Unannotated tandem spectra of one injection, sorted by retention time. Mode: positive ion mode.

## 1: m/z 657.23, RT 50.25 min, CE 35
203.97 34
274.06 13
292.03 11
366.06 100
638.59 4

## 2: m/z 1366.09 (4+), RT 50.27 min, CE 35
1061.21 6
1127.14 5
1201.32 9
1202.22 8
1250.16 5
1250.93 16
1252.34 7
1256.85 12
1279.90 6
1293.14 100
1294.14 9
1317.00 6
1352.42 6
1426.03 5
1445.86 12
1468.64 6
1494.61 7
1499.60 9
1547.61 7
1548.23 18
1553.46 24
1602.21 87
1603.36 8
1690.68 6
1706.63 4
1708.52 5
1723.73 10
1731.82 6

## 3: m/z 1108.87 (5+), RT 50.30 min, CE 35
657.41 41
1039.98 58
1045.59 44
1061.69 59
1078.99 38
1083.36 61
1087.16 47
1131.20 40
1138.74 51
1148.44 58
1185.68 51
1189.03 41
1206.23 43
1221.86 81
1222.71 40
1276.47 48
1307.11 37
1313.24 80
1344.62 61
1350.24 53
1397.63 63
1409.71 100
1410.46 61
1503.00 44
1531.59 51
1532.25 42
1551.13 38
1559.09 46

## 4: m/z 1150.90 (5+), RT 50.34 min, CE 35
657.18 3
901.60 3
1092.81 6
1110.42 3
1113.21 2
1121.91 6
1133.33 3
1161.34 3
1165.39 8
1197.64 8
1201.71 29
1202.40 4
1205.63 4
1219.19 4
1233.88 24
1234.54 4
1238.04 16
1256.77 3
1274.57 100
1275.63 4
1293.08 11
1319.31 2
1330.13 2
1365.83 21
1377.53 5
1378.19 3
1387.84 6
1480.30 6

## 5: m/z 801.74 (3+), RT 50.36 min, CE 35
322.15 6
469.40 18
547.99 13
580.34 5
597.34 9
604.53 6
633.00 7
676.43 4
710.47 3
724.10 19
733.02 8
790.19 6
825.49 3
895.15 3
895.89 3
904.12 18
939.56 17
940.63 4
959.19 9
968.13 44
1032.81 5
1041.77 21
1106.41 16
1114.65 4
1115.31 100
1139.52 3
1178.70 3
1196.70 6

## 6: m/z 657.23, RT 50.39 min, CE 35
204.12 35
274.15 12
292.09 9
366.11 100
453.91 2
638.40 2
639.25 7

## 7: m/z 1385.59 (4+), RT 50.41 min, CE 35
1131.51 8
1180.04 22
1203.12 7
1305.11 5
1312.85 29
1334.79 6
1349.29 18
1428.66 7
1449.89 8
1476.40 9
1477.50 20
1482.91 22
1525.79 10
1530.90 8
1531.57 100
1539.55 6
1566.93 10
1574.66 25
1579.48 14
1586.44 6
1603.48 6
1604.44 6
1628.54 87
1653.40 25
1676.36 6
1701.62 6
1750.21 15
1803.45 5

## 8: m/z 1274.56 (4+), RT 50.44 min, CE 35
1069.94 3
1110.71 2
1124.67 6
1151.00 2
1161.49 11
1165.40 31
1201.90 100
1202.70 3
1204.68 4
1207.46 3
1234.31 4
1250.71 12
1377.87 13
1426.36 22
1431.88 16
1445.22 2
1480.22 41
1480.87 27
1560.16 4
1641.19 2
1645.84 4
1997.98 3

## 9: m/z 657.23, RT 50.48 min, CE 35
186.07 2
204.03 38
274.06 15
291.54 3
292.16 10
366.12 100
454.02 2
639.22 5

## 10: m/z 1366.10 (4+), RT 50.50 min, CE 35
1124.68 3
1161.40 3
1201.73 5
1203.86 3
1250.47 14
1252.38 6
1253.01 3
1256.69 10
1293.24 100
1294.55 4
1296.93 3
1329.56 3
1415.88 3
1458.55 5
1470.47 5
1480.21 5
1499.61 10
1548.12 31
1553.74 15
1575.91 3
1602.09 49
1650.73 3
1655.83 3
1693.46 3
1699.20 5
1702.51 3
1723.87 3
1929.98 4

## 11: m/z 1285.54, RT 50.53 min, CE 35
899.53 32
931.35 23
941.97 25
1041.87 21
1048.19 20
1144.33 27
1168.98 18
1171.84 36
1196.66 27
1205.26 28
1212.09 50
1212.89 100
1216.16 17
1228.29 20
1237.90 30
1246.80 16
1258.94 35
1266.97 18
1267.92 34
1270.70 42

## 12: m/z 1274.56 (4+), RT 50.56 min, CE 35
1074.19 3
1110.63 3
1125.04 3
1161.46 8
1165.53 30
1201.94 100
1203.30 3
1237.89 2
1250.23 5
1250.93 11
1252.57 4
1349.02 4
1372.33 2
1377.59 4
1378.30 3
1426.30 20
1431.79 16
1480.49 43
1548.03 3
1602.20 6
1602.84 3

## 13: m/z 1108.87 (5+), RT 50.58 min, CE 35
700.92 43
996.60 45
1039.77 55
1045.67 97
1062.81 54
1064.79 45
1084.52 65
1086.64 49
1090.70 100
1091.38 97
1131.39 51
1177.25 72
1188.18 54
1190.42 48
1196.63 42
1221.74 47
1236.37 40
1243.39 76
1278.36 77
1294.09 58
1304.51 49
1322.89 43
1343.36 85
1378.50 39
1412.85 40
1414.66 41
1440.26 44
1449.81 58

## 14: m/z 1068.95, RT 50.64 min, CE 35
627.01 25
682.18 23
817.23 26
859.37 23
863.48 31
889.84 20
909.88 33
920.39 28
938.77 52
948.91 21
955.55 20
959.19 23
965.86 43
982.55 38
986.31 22
994.15 30
1005.11 44
1012.59 37
1025.67 23
1029.46 22
1036.24 81
1037.14 30
1038.81 25
1044.01 67
1048.04 85
1048.87 53
1050.29 100
1054.36 32

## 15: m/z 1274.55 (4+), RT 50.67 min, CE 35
1033.47 3
1125.00 7
1157.35 3
1161.14 2
1161.79 7
1163.17 2
1165.42 22
1201.95 100
1202.83 4
1204.98 2
1224.55 2
1233.91 3
1237.99 2
1250.64 15
1256.47 3
1319.01 2
1372.02 3
1377.80 10
1426.29 23
1431.75 16
1474.77 2
1480.06 17
1480.75 40
1548.27 4
1553.07 2
1553.85 2
1596.23 2
1602.44 5

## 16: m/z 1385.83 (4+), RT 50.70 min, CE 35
657.40 12
826.48 11
1131.54 20
1180.25 9
1313.00 37
1319.03 10
1363.77 13
1368.23 31
1429.11 11
1477.34 21
1481.66 17
1482.88 28
1494.29 29
1525.53 11
1530.75 21
1531.56 97
1574.34 22
1580.13 15
1604.27 14
1615.19 10
1628.41 100
1629.27 11
1653.10 30
1654.19 10
1671.23 10
1676.31 11
1750.28 34
1873.36 16

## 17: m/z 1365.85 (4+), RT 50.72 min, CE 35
1161.83 5
1201.89 14
1203.46 5
1250.39 13
1252.87 10
1256.61 29
1263.47 4
1293.20 100
1294.93 9
1318.46 5
1377.42 4
1425.98 9
1426.67 4
1458.64 4
1462.94 7
1469.14 9
1499.51 15
1534.26 5
1548.16 28
1550.89 5
1553.63 21
1587.52 4
1601.99 85
1602.79 18
1699.41 5
1718.41 6
1723.67 6
1772.51 4

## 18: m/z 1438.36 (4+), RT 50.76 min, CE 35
1161.20 8
1201.56 13
1250.54 19
1252.51 9
1256.48 27
1269.28 5
1292.91 74
1293.84 10
1318.24 9
1329.05 14
1365.39 27
1366.00 49
1377.61 14
1406.85 6
1460.88 14
1547.93 37
1553.25 29
1601.81 100
1602.75 9
1605.65 5
1649.67 6
1669.54 7
1677.47 5
1685.51 4
1698.31 17
1723.56 5
1796.10 5
1928.19 11

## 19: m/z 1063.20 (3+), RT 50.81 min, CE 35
504.35 12
575.26 12
899.08 21
920.35 15
960.94 12
967.30 12
972.39 34
985.60 15
1006.76 12
1048.67 16
1102.36 27
1176.53 31
1177.64 13
1289.77 13
1307.75 13
1333.56 40
1334.34 13
1342.47 25
1343.29 15
1350.88 19
1391.66 21
1400.55 12
1407.31 12
1464.88 23
1472.19 15
1480.89 32
1520.82 18
1521.47 100

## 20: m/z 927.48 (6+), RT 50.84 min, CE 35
758.38 48
780.25 35
845.61 20
858.53 43
882.55 31
896.76 33
900.25 30
904.01 41
957.63 54
968.64 27
972.99 47
990.67 22
996.94 28
1008.66 38
1029.59 21
1034.19 29
1066.08 20
1110.84 52
1130.14 35
1138.66 29
1144.50 31
1157.86 45
1175.39 20
1179.78 50
1182.15 23
1196.69 30
1201.37 100
1296.74 45

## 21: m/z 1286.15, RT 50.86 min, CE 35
1039.64 6
1079.78 3
1083.59 4
1112.56 45
1113.51 6
1114.67 3
1116.79 2
1167.32 9
1170.94 75
1219.07 2
1222.42 2
1229.15 100
1230.57 5
1234.60 2
1240.30 2
1247.70 3
1255.03 2
1258.15 4
1258.85 7
1261.83 3
1263.13 5
1265.58 2
1271.64 3

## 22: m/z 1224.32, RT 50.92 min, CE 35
720.68 41
901.57 39
938.03 41
975.39 40
984.58 47
994.02 80
1055.63 50
1110.79 62
1132.19 55
1165.51 66
1178.99 42
1189.86 47
1194.90 90
1197.63 81
1201.52 55
1203.44 47
1206.01 55
1206.88 100
1207.61 61

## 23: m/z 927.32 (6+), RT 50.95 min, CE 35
714.70 15
758.57 27
779.45 15
780.37 36
845.62 18
854.17 17
858.74 28
882.50 17
900.41 36
904.05 48
911.35 18
943.92 18
957.59 26
968.40 29
972.75 15
1001.09 19
1008.88 18
1110.79 23
1129.91 22
1138.43 44
1144.41 26
1145.26 15
1157.85 62
1179.67 27
1182.21 30
1197.00 42
1201.50 100
1220.80 15

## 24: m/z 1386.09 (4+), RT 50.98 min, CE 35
657.38 11
1089.43 12
1125.75 10
1203.70 12
1312.56 22
1333.14 12
1365.53 27
1429.18 22
1459.66 35
1460.41 24
1477.24 47
1482.93 9
1505.58 12
1516.40 17
1531.58 80
1549.51 16
1579.20 11
1579.97 10
1603.31 10
1604.19 14
1614.29 14
1622.53 16
1628.49 100
1653.28 14
1701.59 17
1724.53 13
1750.69 18
1760.50 21

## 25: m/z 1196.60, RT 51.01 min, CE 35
452.20 9
469.44 5
519.48 4
582.29 3
675.37 5
693.55 9
710.48 100
808.57 5
825.58 3
858.40 3
986.26 6
1004.51 4
1052.59 3
1075.02 3
1080.14 4
1119.38 5
1122.00 9
1128.35 3
1131.59 5
1134.64 5
1135.30 4
1156.51 6
1161.56 13
1162.50 5
1165.24 3
1166.41 4
1178.60 63
1179.73 55

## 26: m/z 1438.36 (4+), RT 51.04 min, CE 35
1201.61 3
1216.07 5
1248.10 3
1250.72 6
1252.62 11
1256.61 24
1293.12 100
1293.89 5
1294.59 3
1295.91 5
1318.17 5
1329.23 15
1355.14 7
1365.87 69
1366.77 5
1372.00 3
1420.42 4
1499.17 7
1547.90 29
1553.38 12
1596.23 4
1602.06 74
1607.25 3
1669.91 3
1678.54 8
1698.90 8
1723.63 12
1820.88 6

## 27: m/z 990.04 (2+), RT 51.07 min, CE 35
457.37 10
728.36 5
741.59 10
840.59 10
902.15 31
902.97 6
938.57 12
948.13 5
952.92 100
953.69 19
970.97 8
972.12 11
972.74 5
1005.12 6
1026.42 18
1033.33 8
1052.65 16
1095.57 7
1135.07 5
1139.45 18
1165.71 19
1202.12 8
1238.74 19
1423.56 12
1522.11 15
1522.86 63
1685.56 17
1832.66 15

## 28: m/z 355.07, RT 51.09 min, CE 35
267.07 100
284.91 13
336.39 2
337.11 5
339.15 3

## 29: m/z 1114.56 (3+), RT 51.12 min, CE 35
802.08 29
952.04 57
954.78 28
960.36 31
977.86 28
999.34 30
1046.32 59
1054.79 30
1082.68 42
1087.69 61
1093.00 32
1094.46 30
1098.86 100
1152.43 31
1201.68 28
1221.65 43
1252.93 27
1254.94 38
1274.78 32
1276.20 26
1283.87 30
1332.65 45
1340.47 49
1345.69 28
1398.97 26
1445.05 28
1568.69 35
1570.41 34

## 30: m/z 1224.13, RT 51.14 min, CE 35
901.79 37
913.51 21
962.49 37
975.90 37
1039.17 25
1096.39 33
1129.08 36
1151.07 33
1156.58 24
1161.36 96
1164.77 21
1165.97 30
1175.70 52
1179.23 95
1187.43 39
1188.21 25
1193.36 56
1197.57 55
1205.90 74
1206.88 100

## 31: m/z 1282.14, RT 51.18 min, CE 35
901.75 9
1041.70 8
1161.27 15
1165.82 13
1194.69 9
1197.55 31
1198.44 9
1201.58 20
1209.05 24
1224.39 43
1234.07 100
1247.23 9
1251.17 10
1253.27 26
1256.09 10
1263.82 15
1264.76 9

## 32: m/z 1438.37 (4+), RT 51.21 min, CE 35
1124.87 3
1201.86 5
1250.18 6
1252.51 5
1256.54 15
1258.67 3
1293.02 100
1294.33 3
1296.91 3
1329.38 5
1355.15 3
1365.72 51
1366.72 4
1386.13 4
1419.96 3
1466.02 3
1480.54 3
1498.99 4
1547.95 12
1550.32 5
1553.35 10
1595.91 3
1601.94 33
1602.69 4
1699.29 9
1723.60 5
1724.33 6
1793.57 3

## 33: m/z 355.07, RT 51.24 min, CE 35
266.98 100
284.88 15
337.04 5
339.09 4

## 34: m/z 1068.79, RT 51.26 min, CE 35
443.54 23
550.92 27
563.21 23
736.33 21
796.91 28
825.81 31
836.67 29
887.80 44
935.17 28
944.27 38
948.06 21
950.76 24
999.89 33
1004.32 24
1005.72 40
1008.66 33
1016.00 22
1020.03 96
1022.32 35
1025.46 26
1036.76 34
1037.59 26
1038.80 54
1040.37 28
1046.35 57
1049.56 29
1050.68 100
1051.50 27

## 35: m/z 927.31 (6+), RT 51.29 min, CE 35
758.42 32
780.34 31
836.96 23
858.60 29
882.56 18
896.15 15
903.93 58
905.04 23
909.17 20
910.93 15
951.58 15
957.64 18
968.56 51
972.77 20
996.79 24
999.94 18
1001.15 24
1008.41 22
1090.54 22
1129.57 47
1138.40 43
1144.46 33
1145.17 17
1157.95 35
1175.04 15
1179.83 29
1201.36 100
1296.68 16

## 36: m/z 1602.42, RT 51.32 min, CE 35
572.26 8
1002.11 9
1318.36 8
1325.43 7
1347.97 10
1378.12 23
1384.76 100
1408.31 16
1420.58 22
1422.40 12
1426.81 29
1432.39 15
1457.28 70
1493.50 15
1499.82 32
1506.99 12
1508.33 10
1520.62 10
1526.12 21
1530.08 71
1533.03 8
1544.52 30
1547.52 31
1548.60 83
1554.36 77
1567.94 8
1572.14 9
1574.33 30

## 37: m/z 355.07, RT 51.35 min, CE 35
267.01 100
284.94 14
337.04 5
339.01 5

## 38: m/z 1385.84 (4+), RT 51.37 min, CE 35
1131.66 12
1198.68 11
1313.09 30
1351.69 18
1356.50 22
1359.09 30
1367.83 15
1428.92 23
1472.29 13
1477.09 31
1477.76 32
1482.80 64
1501.31 22
1525.76 29
1526.74 12
1530.97 43
1531.72 87
1545.21 12
1579.85 14
1589.96 18
1604.36 15
1628.50 100
1653.07 13
1653.90 10
1674.96 14
1696.73 10
1725.08 17
1750.22 25

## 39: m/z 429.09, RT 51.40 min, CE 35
319.05 5
334.92 3
340.98 100
357.73 3
358.68 8
410.22 7
411.07 10

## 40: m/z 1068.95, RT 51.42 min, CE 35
316.47 33
423.19 46
499.89 32
517.53 22
518.44 26
652.76 23
671.68 21
708.36 25
763.86 36
804.69 32
897.88 48
907.99 21
932.07 24
952.46 28
959.51 39
983.66 32
1010.78 31
1028.87 34
1032.65 33
1033.37 27
1035.36 32
1043.77 48
1045.95 29
1048.24 33
1050.55 100
1051.68 58
1054.39 44
1057.04 30

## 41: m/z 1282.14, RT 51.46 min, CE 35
897.01 9
901.72 14
1015.94 11
1161.19 20
1166.14 9
1168.62 17
1169.35 15
1192.15 12
1194.92 19
1197.48 12
1202.05 17
1209.17 20
1223.79 46
1233.90 100
1235.00 16
1238.30 41
1249.83 15
1252.17 16
1256.74 17
1260.51 17

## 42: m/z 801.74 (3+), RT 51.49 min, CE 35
322.21 9
469.31 31
547.87 21
580.27 11
597.38 16
604.39 10
632.91 10
667.42 5
676.43 6
710.36 5
724.03 40
732.96 9
789.91 15
825.56 6
895.52 7
903.94 34
939.61 26
940.57 6
959.52 12
968.25 61
1041.81 41
1052.59 6
1106.34 20
1115.05 100
1115.65 76
1178.75 6
1196.64 9
1207.72 6

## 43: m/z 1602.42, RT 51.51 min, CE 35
530.81 6
657.20 4
907.78 3
945.50 4
1078.04 5
1174.08 7
1214.70 6
1259.62 3
1308.84 14
1372.60 8
1378.30 15
1384.30 35
1426.66 19
1450.72 6
1453.19 6
1456.28 14
1457.13 20
1480.73 27
1481.63 26
1498.93 7
1530.02 100
1533.49 8
1548.03 11
1549.74 3
1552.45 5
1554.24 36
1556.20 8
1578.85 7

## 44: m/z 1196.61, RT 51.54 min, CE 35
452.10 6
563.37 3
597.51 4
606.55 3
674.43 5
675.39 5
693.55 5
710.58 100
808.56 4
825.53 4
840.47 3
857.19 4
901.65 3
905.78 3
987.32 6
1098.84 5
1120.80 5
1121.80 5
1126.35 3
1128.72 4
1134.00 3
1152.34 3
1160.46 9
1161.78 5
1164.93 3
1166.78 7
1178.48 48
1179.61 46

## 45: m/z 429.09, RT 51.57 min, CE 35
318.91 4
335.14 3
341.01 100
357.89 5
358.84 8
393.11 9
410.23 6
411.15 10

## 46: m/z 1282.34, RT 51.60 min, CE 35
840.16 11
901.67 11
1053.60 13
1124.73 21
1127.88 20
1203.16 16
1204.35 14
1209.43 100
1222.70 13
1236.06 11
1241.77 21
1243.36 22
1246.90 11
1251.28 33
1255.21 27
1259.57 29
1260.83 33

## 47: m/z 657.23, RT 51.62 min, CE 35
204.09 37
273.93 14
291.97 9
366.13 100
520.67 2
542.78 4
563.30 3
596.91 2
598.03 2
611.14 3
627.31 2
638.43 6
639.24 10
647.49 2

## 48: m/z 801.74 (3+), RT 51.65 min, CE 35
322.15 7
469.39 21
547.84 13
580.26 5
597.46 11
604.31 6
632.91 5
667.35 4
676.44 5
723.89 21
732.71 5
783.23 4
784.54 4
789.76 6
790.43 5
895.58 4
904.07 23
939.55 22
940.51 4
959.46 6
968.19 49
1032.94 7
1041.54 22
1106.36 21
1114.66 6
1115.29 100
1178.76 5
1196.70 8

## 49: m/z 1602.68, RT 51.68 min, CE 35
537.33 7
569.07 4
775.39 6
857.63 3
1029.62 24
1038.63 13
1082.40 9
1088.30 5
1172.86 3
1312.39 19
1323.14 46
1344.82 5
1378.27 25
1408.23 13
1432.92 41
1446.09 14
1457.08 100
1500.43 6
1512.71 52
1523.16 8
1528.75 14
1529.74 32
1538.86 7
1547.74 8
1548.69 44
1554.02 16
1572.51 7

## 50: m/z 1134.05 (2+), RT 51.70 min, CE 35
569.35 19
668.52 21
799.55 27
815.38 19
870.52 31
886.38 19
953.87 23
983.44 32
999.57 36
1022.42 16
1023.46 23
1027.77 98
1039.44 32
1064.83 31
1071.06 23
1077.64 16
1101.75 23
1102.57 25
1108.74 17
1115.94 23
1228.58 100
1229.59 32
1244.54 43
1245.51 20
1672.83 96
1673.81 61
1759.76 67
1760.89 37

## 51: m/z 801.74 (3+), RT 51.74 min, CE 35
322.14 8
469.35 26
470.50 4
547.83 19
548.47 4
580.35 7
597.44 15
604.40 9
632.71 5
724.14 30
733.00 13
784.11 4
789.97 8
825.47 4
895.07 8
904.17 35
939.47 22
953.91 4
959.31 15
968.19 53
1032.93 7
1041.75 27
1094.63 5
1106.30 18
1107.09 5
1115.06 100
1115.67 42
1196.90 9

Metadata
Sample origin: Homo sapiens
Acquired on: Thermo LTQ XL
Treatment: exercise on treadmill
Material: sweat
Fraction: gel slice E
Method: gel loaded with 2ug_Protein
Run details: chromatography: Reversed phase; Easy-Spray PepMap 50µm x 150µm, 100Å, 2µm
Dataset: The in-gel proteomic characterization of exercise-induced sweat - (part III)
